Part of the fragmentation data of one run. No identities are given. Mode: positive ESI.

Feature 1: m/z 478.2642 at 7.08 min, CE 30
peak 88.112 / 999
peak 202.109 / 480
peak 123.117 / 306
peak 97.064 / 306
peak 219.215 / 300
peak 310.744 / 270
peak 276.259 / 262
peak 99.995 / 251
peak 400.364 / 242

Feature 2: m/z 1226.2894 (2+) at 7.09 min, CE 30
peak 641.454 / 999
peak 824.527 / 572
peak 642.463 / 519
peak 825.531 / 282
peak 765.447 / 261
peak 766.452 / 259
peak 826.526 / 112
peak 184.075 / 92
peak 1020.178 / 87

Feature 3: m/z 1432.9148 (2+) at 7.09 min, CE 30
peak 1432.921 / 999
peak 216.123 / 255
peak 285.182 / 185
peak 298.202 / 141
peak 202.108 / 138
peak 385.271 / 134
peak 485.290 / 119
peak 367.260 / 100
peak 1184.259 / 86
peak 2399.528 / 84
peak 568.357 / 82
peak 1051.638 / 82
peak 2568.623 / 80
peak 1282.823 / 78
peak 499.296 / 78
peak 1084.207 / 74
peak 1326.326 / 73
peak 284.187 / 71
peak 1043.192 / 70
peak 851.538 / 68
peak 1062.455 / 67
peak 768.467 / 65
peak 1383.439 / 60
peak 839.663 / 59
peak 816.513 / 59
peak 226.574 / 57

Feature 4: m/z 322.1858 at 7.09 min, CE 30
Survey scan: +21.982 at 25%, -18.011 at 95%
peak 106.196 / 999
peak 157.281 / 992
peak 250.261 / 911
peak 94.819 / 910
peak 286.826 / 900
peak 111.081 / 893
peak 180.600 / 875
peak 120.717 / 833

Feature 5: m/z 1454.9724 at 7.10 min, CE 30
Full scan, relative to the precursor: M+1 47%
peak 184.073 / 999
peak 846.256 / 270
peak 332.152 / 260
peak 235.643 / 239

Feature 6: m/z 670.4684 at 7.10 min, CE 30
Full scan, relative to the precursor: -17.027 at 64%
peak 119.085 / 999
peak 255.062 / 902
peak 169.963 / 644
peak 335.910 / 605

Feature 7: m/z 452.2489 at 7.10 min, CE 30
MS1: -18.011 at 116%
peak 133.086 / 999
peak 239.149 / 793
peak 89.059 / 701
peak 268.617 / 680
peak 194.510 / 680
peak 84.242 / 639

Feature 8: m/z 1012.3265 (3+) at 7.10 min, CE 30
peak 1012.329 / 999
peak 517.357 / 216
peak 911.595 / 154
peak 285.185 / 142
peak 1937.206 / 135
peak 500.872 / 131
peak 312.550 / 108

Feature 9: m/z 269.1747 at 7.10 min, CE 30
peak 50.970 / 999
peak 65.557 / 982
peak 109.063 / 953
peak 145.953 / 939
peak 113.553 / 937
peak 52.527 / 913
peak 51.141 / 907
peak 119.342 / 899

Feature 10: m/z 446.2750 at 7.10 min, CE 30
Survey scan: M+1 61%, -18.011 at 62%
peak 88.112 / 999
peak 102.128 / 403
peak 164.035 / 335
peak 50.386 / 317
peak 272.350 / 292

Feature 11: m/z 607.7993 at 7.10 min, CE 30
peak 123.117 / 999
peak 184.074 / 935
peak 277.049 / 618
peak 84.080 / 600

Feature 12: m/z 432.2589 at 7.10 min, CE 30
peak 88.112 / 999
peak 55.923 / 378
peak 348.753 / 346
peak 122.926 / 330

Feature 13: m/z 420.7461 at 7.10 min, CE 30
peak 341.177 / 999
peak 97.064 / 733
peak 59.061 / 691
peak 67.951 / 574
peak 129.091 / 572
peak 399.087 / 527

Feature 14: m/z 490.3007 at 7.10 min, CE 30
peak 88.112 / 999
peak 106.958 / 840
peak 306.980 / 791
peak 59.060 / 748
peak 427.891 / 706
peak 348.907 / 675
peak 255.015 / 669

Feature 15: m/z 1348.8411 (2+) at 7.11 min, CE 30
peak 1348.846 / 999
peak 216.123 / 594
peak 298.201 / 175
peak 499.303 / 131
peak 285.181 / 121
peak 202.108 / 119
peak 485.285 / 118
peak 367.262 / 100
peak 2399.479 / 95
peak 581.381 / 92
peak 1141.221 / 91
peak 533.334 / 87
peak 2116.272 / 85
peak 782.480 / 84
peak 284.187 / 77
peak 2398.531 / 74
peak 2400.471 / 65
peak 574.372 / 63
peak 568.365 / 54
peak 999.153 / 50
peak 1140.705 / 50
peak 768.464 / 50
peak 864.551 / 50
peak 857.546 / 50
peak 463.631 / 49
peak 1266.788 / 48
peak 1864.422 / 45
peak 443.542 / 45
peak 567.872 / 45
peak 1883.107 / 44
peak 263.922 / 43
peak 351.209 / 42

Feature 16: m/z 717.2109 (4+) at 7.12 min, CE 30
peak 717.211 / 999
peak 216.123 / 242
peak 202.109 / 212
peak 426.271 / 180
peak 284.186 / 177
peak 285.184 / 174
peak 284.684 / 168
peak 485.285 / 165
peak 601.062 / 152
peak 325.723 / 144
peak 868.553 / 128
peak 476.822 / 106
peak 663.430 / 105
peak 533.336 / 103
peak 601.731 / 100
peak 663.941 / 99
peak 982.597 / 98
peak 375.767 / 98
peak 568.367 / 97
peak 857.215 / 96
peak 433.282 / 93
peak 476.322 / 90
peak 335.231 / 88
peak 367.263 / 85
peak 567.367 / 82
peak 326.223 / 74
peak 859.548 / 73
peak 392.246 / 70
peak 983.587 / 69
peak 664.433 / 62
peak 917.086 / 62
peak 346.573 / 61
peak 1087.655 / 59
peak 534.353 / 58
peak 204.267 / 53

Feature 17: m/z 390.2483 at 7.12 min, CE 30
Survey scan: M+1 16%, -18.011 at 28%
peak 149.023 / 999
peak 71.085 / 127
peak 88.112 / 124
peak 155.355 / 94
peak 240.688 / 91
peak 224.640 / 89
peak 119.635 / 80

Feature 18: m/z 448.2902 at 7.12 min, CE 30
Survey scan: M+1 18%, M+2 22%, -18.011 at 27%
peak 88.112 / 999
peak 440.906 / 195
peak 277.727 / 183
peak 58.219 / 182
peak 174.775 / 175
peak 406.539 / 165

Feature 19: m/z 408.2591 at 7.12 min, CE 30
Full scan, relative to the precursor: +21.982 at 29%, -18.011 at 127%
peak 97.065 / 999
peak 109.065 / 866
peak 223.860 / 860
peak 360.120 / 838
peak 79.933 / 804
peak 149.126 / 803
peak 378.788 / 799
peak 220.118 / 768
peak 132.927 / 757
peak 64.081 / 757
peak 237.032 / 756
peak 395.993 / 753
peak 274.956 / 739
peak 361.850 / 739
peak 195.122 / 724
peak 120.881 / 721
peak 283.953 / 719
peak 101.058 / 716
peak 70.927 / 711
peak 137.049 / 703
peak 316.379 / 684
peak 238.114 / 683
peak 115.076 / 679
peak 240.237 / 679
peak 151.924 / 678
peak 169.931 / 670
peak 112.964 / 659
peak 177.089 / 659
peak 110.990 / 654
peak 60.089 / 643
peak 139.048 / 640
peak 113.846 / 635
peak 250.799 / 632
peak 344.958 / 629
peak 192.147 / 628
peak 195.826 / 592

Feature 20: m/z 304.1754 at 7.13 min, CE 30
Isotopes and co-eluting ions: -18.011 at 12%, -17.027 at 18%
peak 174.975 / 999
peak 132.920 / 921
peak 99.043 / 834
peak 129.003 / 761
peak 301.905 / 740

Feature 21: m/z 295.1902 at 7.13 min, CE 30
peak 109.101 / 999
peak 108.713 / 884
peak 99.948 / 808
peak 55.659 / 805
peak 63.676 / 799
peak 67.246 / 773

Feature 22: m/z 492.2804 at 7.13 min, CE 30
peak 102.128 / 999
peak 227.891 / 501
peak 342.236 / 415
peak 296.320 / 413

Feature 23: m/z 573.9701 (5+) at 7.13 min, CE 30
peak 573.971 / 999
peak 202.107 / 352
peak 522.098 / 264
peak 1367.166 / 241

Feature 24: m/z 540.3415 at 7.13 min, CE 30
peak 202.108 / 999
peak 89.059 / 849
peak 123.117 / 734
peak 216.124 / 670
peak 133.086 / 614
peak 284.685 / 429
peak 186.872 / 291
peak 452.342 / 284
peak 278.857 / 268
peak 81.070 / 266
peak 332.124 / 265

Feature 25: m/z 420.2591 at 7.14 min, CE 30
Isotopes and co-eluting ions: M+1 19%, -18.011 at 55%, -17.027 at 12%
peak 74.096 / 999
peak 336.290 / 826
peak 224.168 / 777
peak 123.152 / 751
peak 241.932 / 726

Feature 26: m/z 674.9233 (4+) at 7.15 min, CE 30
peak 674.926 / 999
peak 216.123 / 579
peak 621.641 / 337
peak 202.108 / 240
peak 533.334 / 219
peak 391.745 / 193
peak 485.288 / 182
peak 545.013 / 180
peak 621.395 / 157
peak 621.140 / 147
peak 768.466 / 133
peak 284.186 / 127
peak 284.683 / 123
peak 800.496 / 108
peak 432.785 / 106
peak 916.580 / 105
peak 544.679 / 102
peak 982.587 / 100
peak 639.076 / 98
peak 567.369 / 97
peak 392.245 / 96
peak 800.162 / 94
peak 774.964 / 94
peak 775.471 / 90
peak 917.069 / 90
peak 621.899 / 88
peak 426.269 / 87
peak 699.406 / 86
peak 572.709 / 84
peak 217.126 / 80
peak 800.838 / 78
peak 533.830 / 75
peak 568.360 / 74
peak 325.722 / 72
peak 1097.217 / 68
peak 571.372 / 67

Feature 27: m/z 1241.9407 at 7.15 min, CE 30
peak 184.074 / 999
peak 143.684 / 759

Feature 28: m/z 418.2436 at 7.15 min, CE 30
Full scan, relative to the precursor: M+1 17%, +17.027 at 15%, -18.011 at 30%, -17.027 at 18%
peak 88.112 / 999
peak 59.061 / 412
peak 69.928 / 388
peak 131.057 / 383
peak 99.044 / 363
peak 155.086 / 359
peak 143.134 / 357
peak 97.065 / 356
peak 74.097 / 351

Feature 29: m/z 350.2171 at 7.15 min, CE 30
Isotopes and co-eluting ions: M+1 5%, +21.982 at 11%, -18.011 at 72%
peak 116.234 / 999
peak 97.065 / 948
peak 54.806 / 867
peak 115.951 / 839
peak 180.819 / 830
peak 79.173 / 799

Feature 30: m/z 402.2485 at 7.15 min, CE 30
peak 88.112 / 999
peak 59.060 / 571
peak 256.008 / 442
peak 71.962 / 399
peak 68.926 / 337

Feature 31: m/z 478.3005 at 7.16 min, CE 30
peak 88.112 / 999
peak 363.293 / 135
peak 347.863 / 134
peak 63.908 / 132
peak 163.067 / 121
peak 88.896 / 114

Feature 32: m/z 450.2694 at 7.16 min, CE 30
peak 88.112 / 999
peak 123.117 / 555
peak 202.108 / 349
peak 87.204 / 319
peak 64.795 / 256
peak 193.578 / 253

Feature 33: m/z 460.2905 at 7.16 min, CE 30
peak 159.065 / 999
peak 383.312 / 629
peak 88.112 / 590
peak 119.085 / 376
peak 231.904 / 299
peak 125.094 / 296
peak 398.697 / 287
peak 274.953 / 282

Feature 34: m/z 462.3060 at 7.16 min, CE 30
peak 88.112 / 999
peak 102.128 / 564
peak 75.526 / 502
peak 81.892 / 461
peak 67.136 / 452
peak 119.207 / 427
peak 99.599 / 396
peak 140.751 / 371
peak 78.262 / 367
peak 78.789 / 360

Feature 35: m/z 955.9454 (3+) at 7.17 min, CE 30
peak 955.949 / 999
peak 202.108 / 179
peak 216.123 / 149
peak 285.183 / 146
peak 817.549 / 109
peak 884.570 / 100
peak 485.284 / 92
peak 982.594 / 85
peak 658.939 / 84
peak 1051.653 / 81
peak 568.364 / 79
peak 298.201 / 77
peak 1285.290 / 77
peak 284.184 / 75
peak 517.356 / 70
peak 992.147 / 70
peak 426.275 / 70
peak 385.272 / 70
peak 750.501 / 63
peak 604.457 / 62
peak 499.300 / 59
peak 304.414 / 56
peak 397.340 / 55
peak 620.816 / 52
peak 467.312 / 52
peak 526.322 / 50

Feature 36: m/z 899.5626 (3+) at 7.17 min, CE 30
peak 899.566 / 999
peak 216.123 / 815
peak 202.107 / 284
peak 285.181 / 250
peak 298.201 / 205
peak 533.331 / 198
peak 1200.251 / 186
peak 828.186 / 181
peak 485.288 / 160
peak 1199.744 / 158
peak 828.516 / 143
peak 827.856 / 138
peak 761.156 / 135
peak 325.723 / 132
peak 533.836 / 130
peak 1200.751 / 123
peak 499.303 / 123
peak 1265.762 / 122
peak 761.493 / 119
peak 391.745 / 111
peak 768.468 / 110
peak 675.425 / 109
peak 432.783 / 106
peak 581.377 / 99
peak 284.187 / 89
peak 1058.657 / 84
peak 367.261 / 84
peak 850.545 / 77
peak 568.360 / 76
peak 567.361 / 76
peak 715.965 / 75
peak 851.549 / 75
peak 982.585 / 74
peak 1266.766 / 72
peak 674.922 / 72
peak 1548.968 / 72

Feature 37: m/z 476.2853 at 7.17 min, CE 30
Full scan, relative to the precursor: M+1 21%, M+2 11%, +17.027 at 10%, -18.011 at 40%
peak 88.112 / 999
peak 59.061 / 777
peak 99.045 / 720
peak 170.036 / 720
peak 74.005 / 708

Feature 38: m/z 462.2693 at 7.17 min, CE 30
peak 88.112 / 999
peak 102.128 / 777
peak 99.044 / 708
peak 374.305 / 599
peak 62.013 / 579
peak 123.080 / 570
peak 390.327 / 553
peak 57.024 / 522

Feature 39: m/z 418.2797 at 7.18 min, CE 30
peak 88.112 / 999
peak 240.492 / 535
peak 177.235 / 529
peak 241.395 / 525
peak 330.983 / 494
peak 59.060 / 489
peak 190.448 / 481
peak 84.716 / 469
peak 281.619 / 465
peak 105.451 / 459
peak 97.684 / 426

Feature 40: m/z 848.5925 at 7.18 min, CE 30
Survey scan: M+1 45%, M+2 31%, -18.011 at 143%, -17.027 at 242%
peak 184.073 / 999
peak 665.506 / 69
peak 146.982 / 53
peak 789.489 / 40
peak 790.536 / 39
peak 305.363 / 36
peak 619.426 / 32
peak 180.103 / 29

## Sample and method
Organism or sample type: Caenorhabditis elegans
Mass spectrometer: Thermo Orbitrap ID-X Tribrid
Genotype: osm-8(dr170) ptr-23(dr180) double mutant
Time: day 1 adult
Medium: NGM plates with OP50, 51 mM NaCl
Method: positive mode lipidomics, C18
Material: whole worms (day 1 adults)
Sample: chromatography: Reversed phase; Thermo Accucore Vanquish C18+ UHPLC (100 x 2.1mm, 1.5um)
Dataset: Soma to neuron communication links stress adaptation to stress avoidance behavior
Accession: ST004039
